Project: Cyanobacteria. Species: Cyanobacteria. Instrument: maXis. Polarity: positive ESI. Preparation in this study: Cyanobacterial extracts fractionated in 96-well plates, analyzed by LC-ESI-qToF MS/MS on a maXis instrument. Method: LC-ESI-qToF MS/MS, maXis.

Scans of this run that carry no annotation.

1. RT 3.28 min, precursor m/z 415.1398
    (121.1006,0.376)
    (121.1214,0.318)
    (165.1240,0.480)
    (179.1066,0.295)
    (201.0786,0.364)
    (211.1458,0.341)
    (215.1400,0.329)
    (217.0090,0.301)
    (219.1010,0.306)
    (227.0863,0.358)
    (233.1103,0.445)
    (239.0660,0.353)
    (303.1019,0.347)
    (371.0797,0.543)
    (372.0795,0.353)
    (373.0840,1.000)
    (413.1925,0.578)
    (413.2717,0.445)

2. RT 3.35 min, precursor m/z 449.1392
    (167.0638,0.266)
    (193.0877,0.165)
    (201.0883,0.196)
    (219.0591,0.269)
    (237.1139,0.144)
    (243.1349,0.192)
    (279.1186,0.201)
    (289.1330,0.228)
    (305.1258,0.151)
    (307.1111,0.188)
    (317.1281,0.176)
    (346.1701,0.169)
    (347.1486,0.176)
    (373.1626,0.300)
    (377.1553,0.163)
    (432.2118,0.165)
    (433.2270,0.149)
    (447.1964,1.000)

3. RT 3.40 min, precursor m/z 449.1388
    (207.0972,0.242)
    (219.0960,0.333)
    (233.1183,0.218)
    (262.1122,0.192)
    (281.1042,0.189)
    (291.1162,0.233)
    (317.1366,0.280)
    (320.1105,0.195)
    (333.1256,0.274)
    (363.1361,0.192)
    (371.0826,0.215)
    (373.0729,0.200)
    (385.1539,0.286)
    (403.1722,0.310)
    (404.1740,0.230)
    (429.1819,0.292)
    (447.1994,1.000)
    (447.3054,0.221)

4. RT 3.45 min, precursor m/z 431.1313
    (145.0837,0.365)
    (158.0741,0.269)
    (167.0688,0.301)
    (171.1239,0.251)
    (219.0967,0.388)
    (233.1128,0.393)
    (247.1284,0.338)
    (266.0583,0.297)
    (301.1341,0.333)
    (331.1565,0.868)
    (333.1316,0.251)
    (371.1795,0.320)
    (385.1676,0.420)
    (389.1954,0.365)
    (405.2096,0.311)
    (417.2268,0.443)
    (429.1114,0.279)
    (429.1878,1.000)

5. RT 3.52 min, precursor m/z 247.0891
    (89.0137,0.290)
    (107.0813,0.302)
    (113.0955,0.268)
    (119.0263,0.296)
    (128.0277,0.279)
    (129.9712,0.290)
    (135.0813,0.274)
    (151.0053,0.279)
    (152.0536,0.302)
    (155.0773,0.659)
    (159.1152,0.274)
    (164.9647,0.279)
    (170.9626,0.274)
    (187.0323,0.330)
    (203.0856,0.324)
    (210.0835,0.330)
    (227.2606,0.374)
    (245.0761,1.000)

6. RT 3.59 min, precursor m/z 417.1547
    (123.0427,0.044)
    (161.0571,0.091)
    (177.0883,0.054)
    (195.0972,0.157)
    (211.1002,0.046)
    (229.1132,0.051)
    (239.1303,0.052)
    (259.1671,0.043)
    (262.1192,0.052)
    (273.1432,0.046)
    (281.0997,0.050)
    (285.1442,0.046)
    (331.1472,0.070)
    (336.0789,0.050)
    (371.1383,0.048)
    (402.2341,0.043)
    (414.1942,0.057)
    (415.2074,1.000)

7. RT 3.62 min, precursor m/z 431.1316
    (195.0703,0.096)
    (219.0979,0.121)
    (247.0937,0.091)
    (260.1484,0.097)
    (291.1302,0.108)
    (299.1241,0.193)
    (300.1174,0.104)
    (301.1361,0.096)
    (331.1538,0.129)
    (331.1606,0.138)
    (359.1360,0.091)
    (371.1885,0.108)
    (371.2253,0.113)
    (385.1609,1.000)
    (386.1596,0.155)
    (387.1706,0.126)
    (417.2257,0.179)
    (429.1860,0.174)

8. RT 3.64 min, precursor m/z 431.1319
    (95.0854,0.167)
    (151.0857,0.179)
    (216.1188,0.164)
    (233.1115,0.222)
    (263.0966,0.161)
    (277.1425,0.262)
    (299.1208,0.372)
    (300.1262,0.228)
    (331.1541,0.343)
    (371.1726,0.205)
    (373.1974,0.193)
    (385.1588,1.000)
    (386.1685,0.475)
    (387.1761,0.314)
    (413.1891,0.236)
    (414.1949,0.320)
    (429.1860,0.472)
    (429.2359,0.219)

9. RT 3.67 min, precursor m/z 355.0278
    (115.0760,0.325)
    (143.0678,0.386)
    (147.1158,0.331)
    (149.0892,0.435)
    (181.0156,0.503)
    (189.0865,0.350)
    (217.2318,0.337)
    (228.1219,0.331)
    (244.2749,0.405)
    (261.1765,0.485)
    (271.1352,0.331)
    (275.1613,1.000)
    (276.9918,0.350)
    (277.1806,0.337)
    (278.1089,0.344)
    (289.1761,0.693)
    (308.1945,0.533)
    (326.1050,0.325)

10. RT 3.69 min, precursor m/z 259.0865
    (131.0871,0.454)
    (133.1018,0.496)
    (137.0981,0.471)
    (149.1548,0.555)
    (150.0602,0.386)
    (165.1561,0.479)
    (179.9596,0.378)
    (186.9937,0.370)
    (195.1343,0.395)
    (197.9668,0.378)
    (199.9696,0.370)
    (209.1059,0.454)
    (219.0891,0.487)
    (222.0945,0.504)
    (225.0906,0.487)
    (257.0929,1.000)
    (257.1491,0.588)
    (257.2432,0.924)

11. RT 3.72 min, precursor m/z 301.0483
    (109.0599,0.109)
    (109.0987,0.254)
    (121.1011,0.172)
    (123.1156,0.145)
    (133.1014,0.166)
    (135.1192,0.095)
    (145.0993,0.142)
    (147.1151,0.127)
    (149.1257,0.100)
    (159.1102,0.106)
    (174.9976,0.095)
    (201.0261,0.171)
    (201.1588,0.150)
    (203.0265,0.213)
    (219.1736,1.000)
    (227.0453,0.092)
    (229.0362,0.118)
    (299.0995,0.589)

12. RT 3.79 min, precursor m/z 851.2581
    (210.9927,0.064)
    (310.9148,0.048)
    (311.0166,0.048)
    (327.0869,0.072)
    (364.0699,0.071)
    (411.1952,0.065)
    (437.1934,1.000)
    (438.1960,0.413)
    (439.2005,0.145)
    (453.1596,0.074)
    (453.9520,0.058)
    (465.2173,0.055)
    (470.9470,0.053)
    (515.2209,0.052)
    (523.1959,0.047)
    (540.8279,0.055)
    (616.0348,0.052)
    (795.8149,0.082)

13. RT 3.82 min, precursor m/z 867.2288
    (417.2205,0.050)
    (424.0149,0.045)
    (437.1954,0.144)
    (438.1978,0.045)
    (438.2347,0.062)
    (439.1766,0.057)
    (442.3556,0.050)
    (449.2108,0.055)
    (450.2159,0.046)
    (453.1634,1.000)
    (454.1660,0.212)
    (455.1694,0.112)
    (456.1698,0.046)
    (576.7529,0.051)
    (602.4548,0.045)
    (618.4862,0.048)
    (684.9254,0.059)
    (691.3401,0.046)

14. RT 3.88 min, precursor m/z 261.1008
    (119.0849,0.244)
    (120.0880,0.259)
    (130.0846,0.259)
    (144.0000,0.269)
    (148.9729,0.299)
    (157.1024,0.234)
    (178.9241,0.254)
    (179.9439,0.249)
    (179.9706,0.249)
    (187.0594,0.229)
    (209.0090,0.229)
    (210.1065,0.299)
    (218.9481,0.264)
    (227.1090,0.274)
    (233.0956,0.269)
    (245.1685,0.229)
    (259.1230,1.000)
    (259.1652,0.746)

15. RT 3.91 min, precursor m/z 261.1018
    (137.0936,0.520)
    (150.9439,0.460)
    (159.0963,0.510)
    (170.0816,0.420)
    (178.0085,0.480)
    (183.0694,0.440)
    (185.0995,0.430)
    (188.9307,0.540)
    (194.9983,0.500)
    (211.0909,0.580)
    (214.0878,0.440)
    (220.1803,0.500)
    (228.1190,0.480)
    (231.0192,0.500)
    (243.1629,0.540)
    (259.0777,0.560)
    (259.1702,1.000)
    (259.2828,0.530)

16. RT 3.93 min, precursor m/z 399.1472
    (101.0072,0.244)
    (133.0262,0.175)
    (167.1053,0.175)
    (171.1123,0.171)
    (176.9032,0.185)
    (217.0940,0.178)
    (223.1486,0.171)
    (240.1039,0.189)
    (258.2010,0.218)
    (261.1026,0.182)
    (268.8923,0.233)
    (315.1991,0.244)
    (332.0498,0.200)
    (339.0687,0.175)
    (343.9049,0.200)
    (359.2452,0.178)
    (397.1935,1.000)
    (397.2550,0.364)

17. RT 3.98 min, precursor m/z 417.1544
    (107.0461,0.180)
    (193.0775,0.227)
    (233.1095,0.168)
    (273.1546,0.195)
    (291.1191,0.233)
    (316.7695,0.186)
    (331.1491,0.159)
    (332.1604,0.218)
    (333.1626,0.171)
    (353.2551,0.174)
    (355.2228,0.254)
    (369.1693,0.195)
    (371.1841,0.531)
    (372.1833,0.218)
    (399.2101,0.307)
    (400.2337,0.207)
    (401.2327,0.304)
    (415.2097,1.000)

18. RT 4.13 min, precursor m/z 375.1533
    (135.0466,0.461)
    (151.0680,0.594)
    (165.0695,0.445)
    (183.1163,0.469)
    (197.1354,0.547)
    (205.1237,0.476)
    (213.0935,0.453)
    (215.1066,0.492)
    (229.0909,0.453)
    (287.1576,0.539)
    (295.1711,1.000)
    (299.1936,0.484)
    (313.1803,0.914)
    (329.1697,0.484)
    (331.1896,0.679)
    (359.2182,0.984)
    (373.0315,0.500)
    (373.1985,0.937)

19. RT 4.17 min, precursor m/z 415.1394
    (121.1017,0.423)
    (151.1126,0.481)
    (152.1220,0.359)
    (188.1002,0.429)
    (199.1209,0.359)
    (203.1091,0.487)
    (239.1276,0.468)
    (285.1400,0.397)
    (295.1629,0.365)
    (317.1719,0.378)
    (331.1524,0.346)
    (341.1933,0.353)
    (371.1816,0.372)
    (371.2170,0.589)
    (399.0286,0.353)
    (399.2093,0.795)
    (413.1946,0.737)
    (413.2624,1.000)

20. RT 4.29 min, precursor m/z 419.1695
    (149.0602,0.301)
    (180.0158,0.335)
    (192.0780,0.324)
    (283.8591,0.324)
    (287.1622,0.393)
    (291.1190,0.682)
    (331.1465,0.862)
    (333.1678,0.416)
    (339.0955,0.312)
    (340.0966,0.353)
    (341.0882,0.827)
    (359.1096,0.422)
    (360.1321,0.376)
    (371.1794,0.358)
    (399.2136,0.433)
    (401.2138,0.410)
    (402.2297,0.370)
    (417.2198,1.000)

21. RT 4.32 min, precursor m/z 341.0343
    (159.1186,0.158)
    (160.9992,0.076)
    (162.1323,0.097)
    (165.0717,0.094)
    (169.0296,0.085)
    (175.1476,0.088)
    (177.1626,0.079)
    (177.8572,0.076)
    (201.1621,0.143)
    (219.1689,0.114)
    (220.1727,0.141)
    (259.1657,0.621)
    (279.2416,0.085)
    (281.0966,0.122)
    (299.0948,0.129)
    (301.0921,0.134)
    (302.1154,0.079)
    (339.0913,1.000)

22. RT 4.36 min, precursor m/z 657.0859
    (73.0847,0.050)
    (145.0957,0.054)
    (158.0240,0.070)
    (175.1479,0.058)
    (176.1526,0.056)
    (237.1994,0.060)
    (259.1652,0.322)
    (312.0668,0.059)
    (337.7561,0.056)
    (339.0905,1.000)
    (340.0932,0.214)
    (340.9560,0.052)
    (341.0892,0.938)
    (342.0879,0.273)
    (344.0861,0.058)
    (349.1315,0.054)
    (401.2220,0.052)
    (541.9069,0.059)

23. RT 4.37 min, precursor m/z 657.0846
    (120.0901,0.069)
    (131.0804,0.076)
    (150.8535,0.088)
    (154.0572,0.072)
    (163.1118,0.067)
    (201.1618,0.092)
    (259.1651,0.230)
    (260.1679,0.094)
    (269.9702,0.065)
    (284.9329,0.080)
    (334.0145,0.074)
    (339.0941,0.951)
    (340.0930,0.193)
    (341.0891,1.000)
    (342.0906,0.263)
    (422.2717,0.069)
    (459.1942,0.090)
    (596.1182,0.072)

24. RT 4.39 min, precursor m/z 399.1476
    (137.1308,0.261)
    (178.1253,0.277)
    (184.0911,0.315)
    (185.1022,0.255)
    (203.1420,0.304)
    (283.0216,0.261)
    (295.2005,0.294)
    (313.1783,0.261)
    (316.8794,0.255)
    (317.2018,0.272)
    (339.0907,0.723)
    (340.0895,0.266)
    (341.0924,1.000)
    (342.0969,0.495)
    (345.9596,0.342)
    (357.2041,0.255)
    (357.8437,0.294)
    (397.1968,0.440)

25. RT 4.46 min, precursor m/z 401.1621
    (135.0835,0.224)
    (211.0360,0.156)
    (242.1649,0.135)
    (250.1187,0.138)
    (269.0523,0.202)
    (272.8910,0.196)
    (281.1502,0.138)
    (285.0390,0.159)
    (299.1533,0.153)
    (300.2026,0.209)
    (312.9530,0.135)
    (319.9827,0.138)
    (341.0828,0.138)
    (344.0896,0.150)
    (357.2494,0.163)
    (371.2156,0.270)
    (399.1078,0.402)
    (399.2134,1.000)

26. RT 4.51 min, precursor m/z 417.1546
    (147.0443,0.378)
    (187.1545,0.240)
    (208.9600,0.207)
    (223.0915,0.211)
    (231.1372,0.273)
    (245.1167,0.455)
    (259.1387,0.216)
    (261.1091,0.228)
    (267.0976,0.244)
    (273.1738,0.207)
    (286.0020,0.216)
    (287.1615,0.354)
    (313.1770,0.362)
    (315.1546,1.000)
    (331.1434,0.341)
    (341.1730,0.683)
    (371.1914,0.268)
    (415.2028,0.650)

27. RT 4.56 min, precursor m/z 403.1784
    (109.9311,0.120)
    (135.0165,0.173)
    (141.0900,0.154)
    (147.0436,0.128)
    (190.0731,0.115)
    (205.0810,0.115)
    (226.1011,0.126)
    (269.1570,0.149)
    (276.0955,0.115)
    (281.9217,0.141)
    (285.0204,0.141)
    (327.0572,0.131)
    (331.1987,0.134)
    (344.0529,0.134)
    (358.0210,0.154)
    (387.1041,0.204)
    (400.2158,0.285)
    (401.2286,1.000)

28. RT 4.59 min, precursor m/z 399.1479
    (129.0923,0.612)
    (160.1167,0.625)
    (169.0993,0.763)
    (170.0918,0.600)
    (186.9175,0.588)
    (215.1749,0.650)
    (233.1530,0.637)
    (271.1547,0.588)
    (273.1472,0.750)
    (279.1451,0.588)
    (281.0832,0.662)
    (301.1338,0.763)
    (313.1722,1.000)
    (314.1824,0.625)
    (339.8981,0.687)
    (355.2360,0.637)
    (359.2412,0.675)
    (359.9468,0.737)

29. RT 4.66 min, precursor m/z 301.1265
    (119.0847,0.519)
    (148.1190,0.295)
    (160.1243,0.295)
    (167.9241,0.308)
    (191.1744,0.320)
    (199.1432,0.295)
    (221.1585,0.340)
    (236.9141,0.404)
    (237.2200,0.558)
    (240.2355,0.320)
    (241.1571,1.000)
    (243.9049,0.385)
    (265.1433,0.333)
    (280.2365,0.308)
    (284.0533,0.346)
    (294.9303,0.327)
    (298.2508,0.308)
    (299.1541,0.333)

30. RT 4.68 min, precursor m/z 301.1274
    (145.1029,0.141)
    (169.0996,0.155)
    (173.1300,0.196)
    (203.0288,0.199)
    (209.9450,0.146)
    (219.1778,0.138)
    (221.0789,0.144)
    (225.1089,0.135)
    (241.1548,1.000)
    (242.1554,0.326)
    (258.1501,0.138)
    (258.2460,0.135)
    (260.1649,0.141)
    (269.1569,0.174)
    (275.9731,0.152)
    (281.1971,0.141)
    (299.1601,0.218)
    (301.1284,0.605)

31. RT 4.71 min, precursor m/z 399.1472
    (152.1222,0.618)
    (170.2063,0.663)
    (188.1550,0.640)
    (227.1136,0.640)
    (227.1346,0.506)
    (241.1220,1.000)
    (271.2503,0.562)
    (300.0099,0.551)
    (313.1927,0.663)
    (319.1922,0.506)
    (321.1455,0.528)
    (323.1944,0.798)
    (331.0721,0.573)
    (333.0227,0.517)
    (339.1893,0.899)
    (383.2966,0.528)
    (397.1977,0.798)
    (397.3457,0.573)

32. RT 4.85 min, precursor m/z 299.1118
    (147.1200,1.000)
    (162.9705,0.485)
    (163.0993,0.474)
    (175.0453,0.505)
    (182.9135,0.495)
    (200.1615,0.670)
    (214.9186,0.474)
    (215.1900,0.464)
    (219.0997,0.567)
    (221.1501,0.423)
    (245.1095,0.619)
    (251.2469,0.567)
    (254.2806,0.444)
    (257.2417,0.474)
    (257.9872,0.423)
    (258.9949,0.557)
    (263.0905,0.577)
    (297.1391,0.722)

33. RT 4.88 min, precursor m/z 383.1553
    (121.0976,0.334)
    (133.0999,0.393)
    (143.0681,0.393)
    (155.1014,0.360)
    (165.1233,0.380)
    (169.1283,0.340)
    (173.0687,0.373)
    (247.0428,0.493)
    (307.2598,0.313)
    (308.1544,0.334)
    (314.9349,0.313)
    (337.1826,0.434)
    (339.1548,0.513)
    (343.2252,0.553)
    (344.2237,0.507)
    (359.2045,0.353)
    (363.0727,0.513)
    (381.1921,1.000)

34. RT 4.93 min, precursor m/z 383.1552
    (146.1183,0.518)
    (168.0943,0.393)
    (177.1301,1.000)
    (193.0608,0.420)
    (193.1603,0.580)
    (209.1565,0.402)
    (219.0979,0.580)
    (225.1204,0.429)
    (247.0576,0.420)
    (291.9751,0.420)
    (299.8748,0.411)
    (315.0400,0.411)
    (331.2162,0.786)
    (339.1539,0.429)
    (343.2210,0.696)
    (344.2335,0.393)
    (367.1779,0.429)
    (381.2152,0.732)

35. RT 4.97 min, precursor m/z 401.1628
    (140.0376,0.263)
    (152.0483,0.364)
    (178.0880,0.297)
    (208.1179,0.287)
    (221.1162,0.239)
    (313.1928,0.292)
    (323.2044,0.258)
    (332.9421,0.292)
    (335.2261,0.249)
    (343.2205,0.330)
    (350.0163,0.278)
    (355.1817,0.665)
    (363.2584,0.273)
    (370.0775,0.258)
    (384.2250,0.378)
    (385.2343,0.325)
    (389.0436,0.278)
    (399.2131,1.000)

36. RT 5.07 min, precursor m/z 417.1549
    (139.1164,0.301)
    (167.0649,1.000)
    (181.0774,0.280)
    (205.0924,0.280)
    (207.1463,0.216)
    (219.1013,0.356)
    (235.2514,0.225)
    (244.1540,0.225)
    (273.1447,0.242)
    (291.1204,0.352)
    (291.1467,0.233)
    (334.9281,0.284)
    (354.2436,0.229)
    (371.1786,0.292)
    (373.1967,0.229)
    (399.2142,0.288)
    (402.2362,0.390)
    (415.1940,0.453)

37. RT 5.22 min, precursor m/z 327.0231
    (93.0016,0.385)
    (123.0453,0.376)
    (135.1207,0.376)
    (146.0633,0.487)
    (146.1090,0.385)
    (152.0616,0.590)
    (153.0688,0.385)
    (155.0592,0.478)
    (169.0602,0.385)
    (215.0231,0.692)
    (228.0964,0.564)
    (228.9646,0.436)
    (233.0318,1.000)
    (251.0466,0.932)
    (251.0766,0.470)
    (285.2783,0.888)
    (309.0970,0.444)
    (325.1685,0.402)

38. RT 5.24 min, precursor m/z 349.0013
    (121.1029,0.697)
    (152.1172,0.712)
    (159.0813,0.818)
    (176.1525,0.788)
    (185.1347,0.772)
    (189.1277,0.803)
    (205.1207,0.985)
    (230.9617,0.772)
    (249.1059,0.803)
    (258.9690,0.833)
    (266.9871,0.924)
    (273.9109,0.697)
    (305.9457,0.727)
    (307.2592,0.697)
    (308.2726,0.697)
    (308.9007,0.894)
    (311.2693,0.727)
    (347.2517,1.000)

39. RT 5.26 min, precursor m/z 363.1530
    (115.0328,0.326)
    (135.1203,0.240)
    (148.1213,0.232)
    (151.1100,0.300)
    (161.0976,0.236)
    (181.1252,0.236)
    (187.1406,0.240)
    (215.9958,0.300)
    (283.0815,0.253)
    (285.0938,0.236)
    (294.9643,0.253)
    (301.9526,0.227)
    (303.1986,0.232)
    (303.2324,0.523)
    (339.3663,0.257)
    (345.2340,0.287)
    (347.2447,0.292)
    (361.2312,1.000)

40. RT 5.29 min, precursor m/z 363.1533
    (120.0856,0.331)
    (130.0754,0.385)
    (131.0826,0.378)
    (143.0797,0.351)
    (147.1086,0.318)
    (163.1143,0.311)
    (204.0249,0.324)
    (211.0170,0.351)
    (229.1268,0.331)
    (279.1652,0.338)
    (282.0717,0.331)
    (283.0992,0.338)
    (284.9261,0.459)
    (287.1876,0.345)
    (293.1017,0.324)
    (300.9147,0.378)
    (334.1452,0.318)
    (361.2380,1.000)

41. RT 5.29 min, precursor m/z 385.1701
    (132.0846,0.189)
    (133.0606,0.168)
    (169.0943,0.182)
    (185.0968,0.154)
    (241.1564,0.136)
    (242.1555,0.161)
    (250.1595,0.154)
    (251.0446,0.143)
    (267.0878,0.136)
    (301.1760,1.000)
    (302.1805,0.232)
    (323.2047,0.189)
    (343.0862,0.136)
    (344.1522,0.139)
    (348.3917,0.200)
    (382.1945,0.139)
    (383.1481,0.143)
    (383.2144,0.254)

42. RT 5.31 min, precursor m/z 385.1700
    (121.0932,0.081)
    (133.0265,0.081)
    (177.1101,0.085)
    (184.0321,0.108)
    (193.9443,0.081)
    (217.1179,0.090)
    (239.1466,0.100)
    (241.1537,0.137)
    (301.1768,1.000)
    (302.1801,0.181)
    (305.1012,0.083)
    (305.1394,0.081)
    (320.7740,0.104)
    (325.2117,0.194)
    (327.0983,0.085)
    (339.2025,0.085)
    (358.0214,0.092)
    (383.2149,0.636)

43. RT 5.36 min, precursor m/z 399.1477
    (141.1467,0.058)
    (219.1033,0.095)
    (239.1402,0.126)
    (241.1104,0.059)
    (259.1281,0.099)
    (267.1348,1.000)
    (268.1367,0.290)
    (269.1407,0.063)
    (299.1996,0.063)
    (325.1812,0.132)
    (326.1837,0.058)
    (341.2170,0.067)
    (353.1711,0.222)
    (357.1556,0.095)
    (381.2016,0.129)
    (382.2112,0.137)
    (383.2187,0.059)
    (397.1982,0.134)

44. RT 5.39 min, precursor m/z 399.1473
    (135.1154,0.126)
    (165.1272,0.080)
    (175.1469,0.093)
    (180.0729,0.140)
    (197.0908,0.075)
    (233.1110,0.125)
    (239.1376,0.142)
    (267.1341,1.000)
    (268.1391,0.142)
    (269.1390,0.078)
    (311.1595,0.112)
    (325.1755,0.096)
    (339.2316,0.076)
    (353.1692,0.107)
    (357.0894,0.074)
    (381.2027,0.128)
    (382.2102,0.202)
    (397.1899,0.141)

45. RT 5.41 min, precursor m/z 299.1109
    (131.0033,0.400)
    (159.0842,0.377)
    (194.1246,0.408)
    (205.1070,0.415)
    (215.1057,0.408)
    (216.0405,0.400)
    (223.0928,0.392)
    (239.0422,0.554)
    (239.1376,0.385)
    (241.1232,0.438)
    (252.1153,0.461)
    (252.1469,0.392)
    (258.2433,0.392)
    (258.2781,1.000)
    (264.9986,0.454)
    (266.1724,0.369)
    (278.9201,0.554)
    (297.0812,0.415)

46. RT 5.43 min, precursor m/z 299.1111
    (119.0219,0.570)
    (147.1111,0.547)
    (158.9760,0.500)
    (159.1194,0.756)
    (173.1319,0.570)
    (191.1802,0.651)
    (200.1303,0.616)
    (201.1026,0.500)
    (216.0898,0.581)
    (234.7481,0.547)
    (240.9899,0.500)
    (241.0578,0.535)
    (257.0706,0.674)
    (257.2496,0.895)
    (258.1437,0.558)
    (258.2808,1.000)
    (259.2894,0.651)
    (295.1597,0.523)

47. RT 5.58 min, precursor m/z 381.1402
    (113.9666,0.613)
    (135.0787,0.496)
    (159.0736,0.370)
    (165.0947,0.437)
    (174.1510,0.454)
    (191.1427,0.403)
    (200.0963,0.395)
    (207.1316,0.412)
    (214.1721,0.386)
    (230.1971,0.428)
    (256.0472,0.386)
    (261.1470,0.403)
    (267.9468,0.454)
    (323.2117,0.378)
    (345.2363,0.622)
    (347.2469,1.000)
    (353.1643,0.571)
    (379.2516,0.605)

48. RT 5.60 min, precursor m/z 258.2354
    (70.0232,0.871)
    (75.8802,0.839)
    (117.0675,1.000)
    (121.0973,0.871)
    (126.0025,0.710)
    (147.9835,0.710)
    (152.1171,0.774)
    (155.0267,0.678)
    (156.0615,0.920)
    (158.0114,0.726)
    (175.9649,0.855)
    (180.0959,0.726)
    (187.1163,0.806)
    (193.0857,0.758)
    (239.0998,0.823)
    (256.1454,0.726)
    (256.2529,0.823)
    (256.3006,0.936)

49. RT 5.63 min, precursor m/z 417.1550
    (167.0700,0.198)
    (206.0940,0.116)
    (233.1129,1.000)
    (235.0899,0.130)
    (235.1220,0.128)
    (245.1220,0.122)
    (247.1301,0.163)
    (258.1664,0.116)
    (261.1096,0.163)
    (285.1400,0.128)
    (287.1621,0.155)
    (291.1197,0.155)
    (301.1450,0.116)
    (302.1506,0.196)
    (358.1935,0.180)
    (383.2222,0.153)
    (399.2170,0.258)
    (415.2083,0.287)

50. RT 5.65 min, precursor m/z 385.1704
    (115.0548,0.519)
    (133.0699,0.462)
    (153.0685,0.434)
    (161.1383,0.434)
    (170.1180,0.434)
    (182.0613,0.538)
    (193.0970,0.415)
    (199.1098,0.500)
    (299.1453,0.406)
    (302.1814,0.462)
    (303.2234,0.443)
    (314.1829,0.519)
    (322.9081,0.415)
    (324.2339,0.566)
    (326.8423,0.472)
    (333.0480,0.443)
    (370.8746,0.453)
    (383.2143,1.000)

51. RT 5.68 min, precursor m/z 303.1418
    (93.0724,0.088)
    (112.9619,0.090)
    (135.1184,0.121)
    (157.0997,0.088)
    (159.1137,0.102)
    (177.1307,0.088)
    (199.9696,0.104)
    (225.1115,0.108)
    (241.1675,0.173)
    (243.1334,0.090)
    (243.1690,1.000)
    (244.1725,0.386)
    (259.0583,0.106)
    (259.2794,0.090)
    (285.2809,0.108)
    (301.1138,0.145)
    (301.1704,0.120)
    (301.2159,0.106)

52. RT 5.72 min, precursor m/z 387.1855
    (100.9995,0.287)
    (133.0839,0.287)
    (135.0029,0.306)
    (153.0860,0.325)
    (164.1099,0.338)
    (169.0379,0.274)
    (191.1228,0.299)
    (198.8885,0.280)
    (222.9442,0.382)
    (229.1485,0.312)
    (301.1676,0.306)
    (325.2112,0.567)
    (329.2432,0.605)
    (330.2477,0.319)
    (339.2064,0.344)
    (367.2517,0.510)
    (384.2122,0.280)
    (385.2327,1.000)

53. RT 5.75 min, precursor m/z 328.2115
    (105.0668,0.282)
    (110.1064,0.341)
    (159.1216,0.288)
    (183.1181,0.293)
    (198.9640,0.293)
    (202.0887,0.305)
    (237.2209,0.383)
    (251.1964,0.293)
    (252.1560,0.359)
    (255.1379,0.282)
    (259.1262,0.317)
    (259.9372,0.485)
    (269.2680,0.305)
    (285.1450,1.000)
    (286.2795,0.587)
    (289.9732,0.347)
    (312.3201,0.425)
    (317.0605,0.353)

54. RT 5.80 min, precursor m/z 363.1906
    (55.0543,0.458)
    (107.0874,0.449)
    (174.9898,0.720)
    (178.0962,0.439)
    (187.1491,1.000)
    (197.1139,0.505)
    (203.1053,0.477)
    (227.0205,0.439)
    (235.0652,0.449)
    (273.1805,0.486)
    (279.1787,0.486)
    (283.0932,0.449)
    (283.1639,0.561)
    (299.1659,0.486)
    (314.1603,0.495)
    (317.2144,0.467)
    (361.0164,0.514)
    (361.2363,0.626)

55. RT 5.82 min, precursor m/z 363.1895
    (119.0847,0.431)
    (135.1134,0.447)
    (137.0585,0.675)
    (158.9632,0.415)
    (205.0863,0.423)
    (205.1177,0.667)
    (243.2124,0.447)
    (248.0961,0.398)
    (263.1836,0.423)
    (273.1801,0.415)
    (276.2141,0.406)
    (299.1945,0.911)
    (319.2105,0.585)
    (335.1788,0.431)
    (346.2519,0.398)
    (347.1707,0.480)
    (347.2549,1.000)
    (361.2428,0.903)

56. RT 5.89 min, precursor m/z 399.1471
    (137.0609,0.600)
    (151.1150,0.578)
    (153.0524,0.956)
    (155.0589,0.611)
    (158.0989,0.556)
    (191.1359,0.722)
    (205.1234,0.544)
    (229.1145,0.544)
    (273.1131,0.589)
    (277.1839,0.578)
    (287.1080,0.578)
    (301.1416,0.655)
    (315.1531,0.845)
    (318.1911,0.589)
    (353.1723,0.977)
    (397.0040,1.000)
    (397.2328,0.944)
    (397.3153,0.589)

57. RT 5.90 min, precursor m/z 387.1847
    (205.0123,0.134)
    (276.9719,0.187)
    (320.9834,0.130)
    (324.3395,0.169)
    (327.2234,0.123)
    (349.1840,0.127)
    (357.1964,0.162)
    (357.2830,0.151)
    (369.2819,0.144)
    (371.2326,0.151)
    (385.2303,1.000)
    (385.2996,0.204)

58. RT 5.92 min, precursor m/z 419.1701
    (167.0660,0.684)
    (190.1030,0.218)
    (191.1029,0.320)
    (219.1015,0.222)
    (237.0797,0.207)
    (259.1298,0.640)
    (288.9166,0.459)
    (291.1207,0.256)
    (313.1782,0.214)
    (349.0642,0.233)
    (373.1924,0.256)
    (383.2158,0.211)
    (401.2247,0.301)
    (413.2917,0.237)
    (415.3010,0.275)
    (416.2968,0.233)
    (417.1630,0.380)
    (417.2226,1.000)

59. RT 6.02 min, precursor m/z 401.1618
    (93.0245,0.231)
    (100.0656,0.277)
    (135.0754,0.236)
    (151.1127,0.215)
    (160.0842,0.241)
    (163.1398,0.236)
    (178.1042,0.226)
    (203.1790,0.215)
    (216.9769,0.215)
    (221.1085,0.338)
    (277.2107,0.226)
    (285.1446,0.226)
    (317.1701,0.359)
    (327.2274,0.226)
    (329.1775,0.338)
    (343.9458,0.226)
    (381.1879,0.221)
    (399.2098,1.000)

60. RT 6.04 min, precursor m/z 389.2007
    (107.9623,0.040)
    (149.0219,0.049)
    (151.0443,0.041)
    (167.0285,0.042)
    (206.1481,0.039)
    (251.1585,0.039)
    (267.2572,0.049)
    (285.0910,0.039)
    (293.1634,0.042)
    (295.0675,0.041)
    (299.1316,0.039)
    (328.2385,0.046)
    (355.1917,0.047)
    (368.8658,0.053)
    (371.2582,0.137)
    (372.4168,0.042)
    (386.2404,0.106)
    (387.2491,1.000)
